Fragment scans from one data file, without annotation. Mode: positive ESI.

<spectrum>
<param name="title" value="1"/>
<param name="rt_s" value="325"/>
<mz_values>625.5000</mz_values>
<intensity_values>100</intensity_values>
</spectrum>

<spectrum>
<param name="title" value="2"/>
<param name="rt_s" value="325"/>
<mz_values>623.5000</mz_values>
<intensity_values>100</intensity_values>
</spectrum>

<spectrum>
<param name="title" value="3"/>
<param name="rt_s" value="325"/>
<mz_values>570.6000</mz_values>
<intensity_values>100</intensity_values>
</spectrum>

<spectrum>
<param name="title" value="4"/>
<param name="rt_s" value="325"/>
<mz_values>184.1000</mz_values>
<intensity_values>100</intensity_values>
</spectrum>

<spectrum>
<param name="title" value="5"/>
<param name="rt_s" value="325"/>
<mz_values>605.6000</mz_values>
<intensity_values>100</intensity_values>
</spectrum>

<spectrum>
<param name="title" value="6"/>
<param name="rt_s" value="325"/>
<mz_values>603.5000</mz_values>
<intensity_values>100</intensity_values>
</spectrum>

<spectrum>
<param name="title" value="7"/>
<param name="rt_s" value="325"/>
<mz_values>601.5000</mz_values>
<intensity_values>100</intensity_values>
</spectrum>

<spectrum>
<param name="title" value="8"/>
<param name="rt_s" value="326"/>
<mz_values>599.5000</mz_values>
<intensity_values>100</intensity_values>
</spectrum>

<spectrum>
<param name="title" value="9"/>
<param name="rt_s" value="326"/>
<mz_values>184.1000</mz_values>
<intensity_values>100</intensity_values>
</spectrum>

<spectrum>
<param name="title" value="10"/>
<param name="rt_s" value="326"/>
<mz_values>597.5000</mz_values>
<intensity_values>100</intensity_values>
</spectrum>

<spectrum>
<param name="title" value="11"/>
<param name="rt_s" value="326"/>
<mz_values>577.5000</mz_values>
<intensity_values>100</intensity_values>
</spectrum>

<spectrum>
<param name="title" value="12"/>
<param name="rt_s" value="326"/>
<mz_values>575.5000</mz_values>
<intensity_values>100</intensity_values>
</spectrum>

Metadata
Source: Mus musculus
Acquired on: Agilent 6460 QQQ
Preparation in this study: Liver extracted with 80% methanol; condensates separated by centrifugation; fractions methanol-extracted, reconstituted in 70% acetonitrile, spiked with SPLASH LIPIDOMIX; C18 reversed-phase LC, Agilent 6460 QQQ targeted.
Fraction: aqueous
Material: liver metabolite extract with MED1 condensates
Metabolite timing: added before incubation
Extract: no heat step
Method: standard dilution 1 in 20
Treatment: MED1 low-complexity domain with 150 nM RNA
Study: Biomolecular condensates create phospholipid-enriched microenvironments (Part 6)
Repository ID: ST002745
